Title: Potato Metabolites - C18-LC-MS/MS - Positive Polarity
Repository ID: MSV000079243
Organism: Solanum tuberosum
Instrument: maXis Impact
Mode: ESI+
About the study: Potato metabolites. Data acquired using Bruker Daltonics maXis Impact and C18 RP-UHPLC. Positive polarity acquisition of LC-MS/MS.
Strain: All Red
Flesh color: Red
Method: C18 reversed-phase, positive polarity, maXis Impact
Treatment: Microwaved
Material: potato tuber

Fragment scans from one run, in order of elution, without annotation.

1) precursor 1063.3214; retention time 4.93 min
121.027 58
147.042 140
151.037 40
179.031 43
271.056 26
275.087 40
283.055 92
287.047 26
293.096 230
294.100 56
301.065 999
302.068 160
411.097 28
445.104 23
463.116 24
575.146 26
593.151 33
737.194 34

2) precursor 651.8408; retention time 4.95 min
86.097 403
110.068 193
120.080 280
129.101 532
157.131 999
172.069 572
183.148 223
185.126 384
243.104 332
251.109 173
271.055 288
299.166 161
300.162 160
313.146 198
314.142 172
385.210 194
402.238 213
549.306 289

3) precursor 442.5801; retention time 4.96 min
84.045 59
84.082 40
86.096 47
119.047 83
129.101 322
136.073 280
147.042 324
155.080 61
171.108 53
197.121 46
197.164 44
198.120 57
212.100 66
235.140 43
245.187 41
271.056 999
272.059 150
292.163 69

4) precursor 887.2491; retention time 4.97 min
271.057 999
272.059 312
273.061 29
433.105 226
434.109 52
725.196 272
726.198 91
727.201 22
887.247 132

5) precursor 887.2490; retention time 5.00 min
271.057 999
272.059 373
273.061 37
433.105 250
434.108 52
725.196 279
726.198 89
727.200 23
887.247 134

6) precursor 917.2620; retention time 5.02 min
271.057 999
272.060 131
301.067 640
302.070 113
433.108 139
434.112 27
463.118 92
464.121 24
755.210 196
756.214 100
757.216 28
917.262 129

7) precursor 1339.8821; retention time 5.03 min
147.042 75
148.046 29
271.057 999
272.060 186
273.060 30
293.097 128
294.102 25
433.107 333
434.110 83
725.199 413
726.203 187
727.209 53
887.250 480
888.256 268
889.256 96
890.250 27
917.261 29

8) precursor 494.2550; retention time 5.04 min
84.084 149
110.069 124
120.080 414
129.101 234
147.042 714
161.058 239
166.089 153
187.106 159
189.099 139
212.091 479
213.088 144
217.097 127
221.124 999
222.130 184
229.113 172
249.121 221
262.113 141
271.058 382

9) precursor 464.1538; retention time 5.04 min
84.080 20
103.054 144
110.072 21
120.079 24
129.098 28
131.048 999
132.052 73
133.054 28
136.073 54
147.042 38
163.074 239
164.075 26
173.126 31
235.131 25
239.127 23
271.058 96
272.057 35

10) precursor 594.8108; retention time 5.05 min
120.081 671
129.102 374
155.080 219
183.149 352
201.122 219
209.091 298
271.058 364
287.148 240
351.085 385
376.193 244
425.212 328
450.265 240
486.254 999
486.755 565
487.256 292
539.256 511
542.799 218
594.810 463

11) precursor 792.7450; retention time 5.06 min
120.079 45
129.102 61
183.148 55
243.142 44
271.060 75
425.220 46
450.262 65
486.251 121
486.753 83
487.250 46
607.313 50
693.347 76
738.050 76
738.387 83
738.726 65
787.067 66
787.404 54
792.744 999

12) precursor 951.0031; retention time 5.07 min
271.059 389
272.062 70
289.068 42
301.069 999
302.072 228
303.074 46
433.110 107
463.122 141
464.125 45
755.213 165
756.217 72
785.223 66
786.229 77
787.230 43
917.268 122
918.267 45
947.273 44
948.280 60

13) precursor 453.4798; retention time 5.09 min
85.031 65
119.049 143
121.028 671
122.032 77
127.038 54
129.102 67
136.076 103
139.038 54
139.073 50
147.044 999
148.046 139
237.119 61
271.060 342
272.064 124
289.071 246
290.077 63
293.102 85
313.073 54

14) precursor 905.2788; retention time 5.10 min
111.045 32
121.030 418
147.045 761
148.048 72
213.091 50
271.062 454
272.065 76
275.093 31
289.073 999
290.075 133
293.104 594
294.106 85
313.072 57
331.083 31
381.099 36
433.114 84
725.212 62
887.267 31

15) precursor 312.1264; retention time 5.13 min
89.042 32
117.036 285
118.040 21
134.038 45
145.030 999
146.033 84
149.061 210
150.065 26
177.057 766
178.060 64

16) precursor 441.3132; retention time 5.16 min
86.099 181
116.073 420
129.105 35
136.077 71
169.135 27
185.168 999
186.171 131
191.086 25
213.162 626
214.164 83
226.124 29
229.157 243
230.160 54
251.116 27
269.129 43
286.158 36
326.248 41
432.192 26

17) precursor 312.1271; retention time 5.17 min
93.072 76
96.085 98
102.049 76
107.056 73
117.035 361
121.067 79
124.052 85
134.039 91
143.083 83
145.030 999
145.072 82
146.034 190
150.063 112
158.091 71
177.057 737
179.058 112
179.077 79
224.077 79

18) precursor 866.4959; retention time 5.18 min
121.030 13
129.102 11
147.045 13
163.077 6
177.056 12
200.140 9
228.134 8
271.060 14
283.061 6
288.102 11
289.069 15
323.113 8
843.774 10
844.110 16
844.440 9
863.527 7
864.466 8
866.495 999

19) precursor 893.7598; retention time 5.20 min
121.030 415
122.034 164
129.103 467
147.046 220
177.054 794
271.061 712
272.064 299
283.058 165
289.071 999
290.077 149
323.114 786
324.117 165
326.169 152
433.112 147
872.492 582
872.989 611
873.494 444
873.997 139

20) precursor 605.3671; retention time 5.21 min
129.102 999
136.074 158
157.095 253
183.148 655
195.075 141
199.177 193
211.142 567
214.116 152
227.109 143
227.172 159
271.138 216
308.157 181
324.228 226
325.184 131
357.220 145
453.284 141
503.292 297
510.299 143

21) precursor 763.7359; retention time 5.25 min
129.101 361
136.075 250
147.042 108
186.119 115
201.119 118
271.054 136
346.705 143
360.711 133
391.228 114
446.733 999
447.229 296
447.739 141
489.278 193
503.275 119
504.274 110
559.814 113
761.376 194
761.893 108

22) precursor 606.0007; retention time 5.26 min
84.080 200
86.098 164
110.071 184
120.079 310
129.101 999
130.049 265
136.075 221
147.075 265
157.131 321
185.127 310
201.120 297
207.111 208
228.134 152
229.116 219
276.170 281
326.165 280
341.143 160
358.168 148

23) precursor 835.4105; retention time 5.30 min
120.078 496
129.100 298
147.040 275
165.101 212
173.125 999
201.120 518
243.131 287
271.055 352
276.127 294
277.114 199
293.101 180
317.175 203
347.167 220
547.275 209
704.316 189
763.354 265
763.857 192
835.405 355

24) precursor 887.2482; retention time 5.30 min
147.042 342
148.045 34
271.056 999
272.060 147
273.061 21
293.098 355
294.100 50
433.106 162
434.109 38
725.197 173
726.198 58
884.486 373
885.491 225
887.245 66

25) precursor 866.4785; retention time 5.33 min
129.099 40
136.074 23
147.042 49
177.056 24
211.140 22
271.056 58
293.097 25
301.059 21
741.874 19
850.471 24
855.922 20
856.418 23
862.444 20
863.452 39
863.938 56
864.445 121
864.945 62
866.478 999

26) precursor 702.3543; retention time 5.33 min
102.058 387
120.078 557
129.100 999
136.072 540
169.129 296
183.145 601
186.121 321
189.085 370
197.128 332
201.118 346
213.086 316
226.155 683
228.132 321
230.076 277
246.142 288
296.111 362
326.165 296
353.213 283

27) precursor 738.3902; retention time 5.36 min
86.098 119
129.101 214
169.133 131
183.147 110
185.092 107
186.126 97
197.127 164
203.066 97
211.140 95
233.151 105
300.114 201
371.153 113
425.237 171
446.736 108
447.229 103
462.265 98
472.285 999
473.287 198

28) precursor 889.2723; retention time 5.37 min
111.044 30
119.048 28
139.038 62
147.044 999
148.046 95
169.049 40
173.060 27
187.073 33
213.089 68
231.100 37
257.080 55
271.059 268
272.061 76
273.074 125
275.090 55
293.100 717
294.103 108
433.111 74

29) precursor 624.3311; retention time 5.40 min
120.080 47
129.101 40
166.084 76
185.161 37
253.114 67
326.165 41
331.949 30
393.966 29
413.968 25
415.967 22
455.980 42
475.986 47
477.984 82
539.999 154
541.001 23
558.011 65
570.320 30
622.021 999

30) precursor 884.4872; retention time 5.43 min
126.126 17
147.043 20
147.062 26
253.192 24
271.055 294
272.058 38
293.096 18
380.326 28
398.336 39
416.343 28
433.106 40
724.453 20
725.194 38
726.199 19
870.509 117
871.504 17
882.471 683
884.485 999

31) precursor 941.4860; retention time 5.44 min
102.055 91
119.046 143
121.026 81
129.099 122
139.037 291
147.042 818
148.045 192
167.031 223
177.052 154
187.140 118
257.075 101
271.057 124
275.086 140
293.098 999
294.100 329
323.104 82
489.097 152
941.483 719

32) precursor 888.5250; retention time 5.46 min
126.125 65
129.052 58
147.042 82
271.058 999
272.061 196
380.330 51
398.339 83
416.348 60
433.109 139
434.116 49
725.198 140
869.504 67
870.510 168
871.516 89
884.494 224
885.496 366
886.508 701
888.520 298

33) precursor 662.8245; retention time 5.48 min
86.099 67
120.082 195
129.102 192
136.076 77
147.044 87
157.094 64
159.092 58
173.129 576
185.091 60
201.121 228
230.076 69
240.136 91
258.145 77
263.101 70
263.138 999
264.142 160
359.117 75
430.193 68

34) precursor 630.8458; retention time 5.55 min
86.098 259
120.080 460
129.102 306
166.086 924
183.149 249
185.164 492
201.123 383
207.113 270
213.159 186
226.118 153
253.117 999
254.120 165
326.171 527
358.170 175
448.246 236
448.747 182
570.325 350
571.329 139

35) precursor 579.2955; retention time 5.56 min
86.098 150
101.071 214
120.082 110
129.102 144
136.076 316
156.077 122
165.053 130
182.087 156
201.122 127
269.143 219
270.124 198
278.114 108
287.148 257
297.136 159
298.120 123
561.294 105
576.391 999
577.392 727

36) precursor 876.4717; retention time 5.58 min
86.098 20
101.069 14
120.078 19
127.039 16
129.103 49
143.078 15
145.047 14
147.045 19
163.063 20
168.065 14
199.105 18
251.116 17
271.053 21
298.181 14
362.173 18
433.213 21
477.261 15
876.473 999

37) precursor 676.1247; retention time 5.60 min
86.098 156
136.076 406
147.112 129
183.148 102
185.164 999
186.168 119
199.107 686
201.122 210
211.144 106
213.159 827
214.161 145
227.102 931
228.105 136
235.142 88
279.097 92
326.170 327
594.812 103
595.316 113

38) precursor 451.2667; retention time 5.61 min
85.030 48
114.092 32
126.129 26
129.054 58
147.116 29
157.102 47
159.117 29
175.112 22
253.194 139
254.197 29
271.205 84
272.208 22
396.324 98
397.327 26
414.336 999
415.340 296
416.342 65

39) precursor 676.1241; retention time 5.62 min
86.097 123
129.102 110
136.076 452
147.113 98
183.149 90
185.165 999
186.168 116
199.107 591
201.122 183
213.159 643
214.162 101
227.102 780
228.105 102
235.144 121
244.091 93
326.169 279
594.560 86
594.813 119

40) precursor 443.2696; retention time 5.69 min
85.030 32
129.054 28
398.341 999
399.344 290
400.346 43

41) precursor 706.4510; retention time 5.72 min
704.436 8
706.451 999

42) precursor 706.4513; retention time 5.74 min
704.436 10
706.450 999

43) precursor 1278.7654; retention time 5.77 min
852.509 999
853.512 513
854.514 212
855.518 44

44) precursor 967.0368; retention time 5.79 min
147.066 53
163.060 61
253.193 59
255.208 57
271.203 132
381.312 95
397.308 51
399.325 218
400.331 80
413.304 187
414.306 80
415.316 148
852.508 999
853.512 525
854.514 204
883.468 306
884.469 189
885.481 72

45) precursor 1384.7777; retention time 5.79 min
852.509 999
853.510 504
854.514 168
855.516 40

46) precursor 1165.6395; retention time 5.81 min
852.508 999
853.510 464
854.513 151
855.515 46

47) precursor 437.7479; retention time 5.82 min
85.030 96
98.098 99
111.044 31
126.125 21
129.053 33
147.063 26
153.054 29
239.089 30
398.340 999
399.343 386
400.346 71
437.746 39

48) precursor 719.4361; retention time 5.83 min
86.097 474
129.102 201
169.096 443
187.143 479
201.124 199
215.138 311
245.183 384
252.133 999
270.143 549
287.096 248
383.226 233
400.183 352
412.288 282
413.300 258
485.270 274
514.319 433
588.340 206
698.382 330

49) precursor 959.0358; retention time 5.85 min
127.039 116
136.078 108
145.048 261
163.062 144
271.238 116
277.211 112
295.226 106
325.110 183
413.303 191
575.359 113
721.411 120
852.509 999
853.512 498
854.517 157
867.472 882
868.477 460
869.485 166
870.489 126

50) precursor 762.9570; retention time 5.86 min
86.098 181
141.102 186
169.098 440
173.129 661
187.143 384
201.124 225
215.139 341
245.187 405
252.135 999
253.138 155
270.144 785
365.218 200
383.229 182
412.289 172
514.324 450
631.860 154
632.363 148
640.866 202

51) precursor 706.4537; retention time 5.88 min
84.084 7
86.098 7
120.082 7
129.105 6
130.106 5
136.077 8
252.136 7
263.138 14
264.142 5
702.378 6
706.454 999

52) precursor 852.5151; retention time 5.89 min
850.497 8
852.515 999

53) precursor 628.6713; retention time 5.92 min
120.081 295
129.102 524
173.128 999
201.123 293
217.133 563
218.148 328
219.149 188
230.076 127
245.128 721
246.131 159
247.143 220
344.196 564
359.119 131
411.248 171
463.269 138
491.265 250
577.366 118
602.239 121

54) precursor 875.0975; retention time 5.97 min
148.059 628
186.086 571
241.081 509
259.090 999
277.100 441
299.174 339
315.128 452
412.262 447
696.330 747
696.834 447
704.309 461
761.846 714
762.348 451
818.391 599
818.891 453
867.923 374
868.425 385
871.512 407

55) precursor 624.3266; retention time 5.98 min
120.081 63
129.102 109
173.128 152
201.122 57
217.133 109
218.148 63
219.148 32
245.128 125
247.143 61
344.194 75
393.969 41
455.987 31
475.994 37
477.988 71
491.264 45
540.006 163
558.016 59
622.029 999

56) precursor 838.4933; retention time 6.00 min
838.494 999

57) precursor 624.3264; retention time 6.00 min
120.080 52
129.102 68
173.128 100
201.122 39
217.132 56
218.148 47
219.148 27
245.127 107
246.131 29
344.194 54
393.967 50
415.973 26
455.987 32
475.994 41
477.987 67
540.006 171
558.017 50
622.029 999

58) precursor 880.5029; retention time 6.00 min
126.051 14
129.101 17
147.063 15
175.092 17
197.132 14
203.087 19
253.195 15
263.136 14
271.007 15
271.059 132
272.065 25
433.115 36
725.201 32
726.209 22
809.424 48
852.509 93
853.508 54
880.503 999

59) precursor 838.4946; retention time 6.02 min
136.076 8
145.049 9
147.039 7
163.061 10
175.090 8
200.138 9
203.085 8
213.161 9
217.134 12
244.095 7
245.130 7
271.056 6
298.180 6
315.194 10
354.157 6
742.365 6
778.418 7
838.494 999

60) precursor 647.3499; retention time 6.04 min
120.081 882
129.101 525
166.087 615
186.127 165
217.133 999
231.148 157
235.103 225
245.127 680
265.155 425
344.198 223
369.263 230
470.306 296
569.377 183
576.809 240
585.810 421
586.310 164
586.817 180
645.346 187

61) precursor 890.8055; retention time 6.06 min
86.099 303
120.080 325
129.101 742
136.073 189
217.135 286
218.149 504
219.148 222
242.185 201
245.131 342
271.060 999
272.061 258
273.063 189
335.135 204
344.203 224
383.333 266
674.394 197
794.873 340
890.803 807

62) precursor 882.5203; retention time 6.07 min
120.080 5
129.101 15
185.163 5
217.135 7
218.144 8
245.131 5
271.059 7
880.508 9
882.520 999

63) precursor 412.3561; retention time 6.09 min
78.996 45
98.099 58
101.068 71
107.087 56
112.117 44
117.037 49
129.101 44
134.034 44
145.033 52
159.088 41
175.112 46
179.083 45
271.219 48
347.144 39
350.129 39
410.123 58
410.302 100
412.358 999

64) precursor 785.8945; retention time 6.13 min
120.081 185
166.087 164
173.129 644
201.123 338
217.133 635
218.136 98
219.148 101
245.128 999
246.130 155
247.143 125
265.154 425
344.196 393
359.118 108
509.276 583
510.276 157
559.234 90
580.285 147
580.788 99

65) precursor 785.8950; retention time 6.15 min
120.081 254
166.086 201
173.129 801
201.122 322
217.133 744
218.137 103
219.149 136
245.128 999
246.131 138
247.142 143
265.154 369
344.195 370
345.198 107
504.281 106
509.275 469
510.278 185
580.283 129
580.785 104

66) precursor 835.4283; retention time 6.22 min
84.044 374
120.078 454
121.091 385
129.101 422
133.060 465
173.128 427
175.046 385
199.182 582
201.122 406
217.134 785
229.122 545
245.127 999
246.133 379
265.150 502
283.124 406
344.196 619
451.212 395
509.278 449

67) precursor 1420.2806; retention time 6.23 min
116.070 206
157.093 86
217.131 140
245.127 140
360.190 82
1378.020 77
1381.585 98
1381.917 73
1382.260 122
1382.586 122
1382.639 77
1409.081 77
1410.942 102
1413.964 73
1414.619 85
1414.946 117
1415.294 100
1420.276 999

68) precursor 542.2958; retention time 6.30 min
84.046 150
84.083 184
102.056 274
129.102 448
136.076 999
137.079 141
173.093 159
181.133 153
195.074 157
199.106 201
226.119 159
237.124 237
259.089 153
265.120 205
313.147 140
328.152 149
341.147 159
358.171 292

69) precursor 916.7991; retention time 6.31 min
228.135 277
260.194 353
301.113 278
414.198 310
574.755 289
616.366 312
631.775 593
632.279 358
673.388 999
674.392 355
697.299 419
761.819 584
762.322 365
772.456 755
818.361 452
818.864 378
900.511 861
901.518 512

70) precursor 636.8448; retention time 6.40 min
86.098 412
120.081 630
129.099 298
166.087 464
183.147 403
185.166 600
213.159 363
244.093 372
279.170 494
326.170 999
327.202 375
358.136 458
440.216 205
456.241 337
457.200 253
553.262 197
570.288 598
571.285 236

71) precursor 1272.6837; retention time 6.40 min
326.172 261
425.238 265
440.209 251
538.318 236
570.285 279
571.291 141
703.400 497
704.408 236
780.428 179
895.453 371
896.457 168
977.502 307
994.526 685
995.529 294
996.525 138
1107.603 411
1108.602 210
1272.683 999

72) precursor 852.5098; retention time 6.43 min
84.083 8
86.098 17
116.072 32
129.102 25
136.078 16
142.060 8
185.160 9
187.147 17
226.118 10
233.097 8
326.169 9
326.228 9
375.951 8
428.221 8
439.208 9
850.496 14
850.795 15
852.509 999

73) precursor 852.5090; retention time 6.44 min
86.101 10
88.023 12
116.070 26
120.082 12
129.101 13
136.072 17
147.114 11
168.071 10
183.155 12
187.143 11
203.099 13
217.078 11
244.131 10
669.655 11
849.920 12
850.492 14
850.804 21
852.508 999

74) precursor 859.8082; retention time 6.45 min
84.090 180
120.082 195
129.102 331
136.079 187
169.131 152
177.106 147
197.124 167
203.068 134
212.106 120
226.158 159
412.255 218
630.327 134
764.412 124
815.775 201
816.765 146
817.110 170
854.132 151
859.803 999
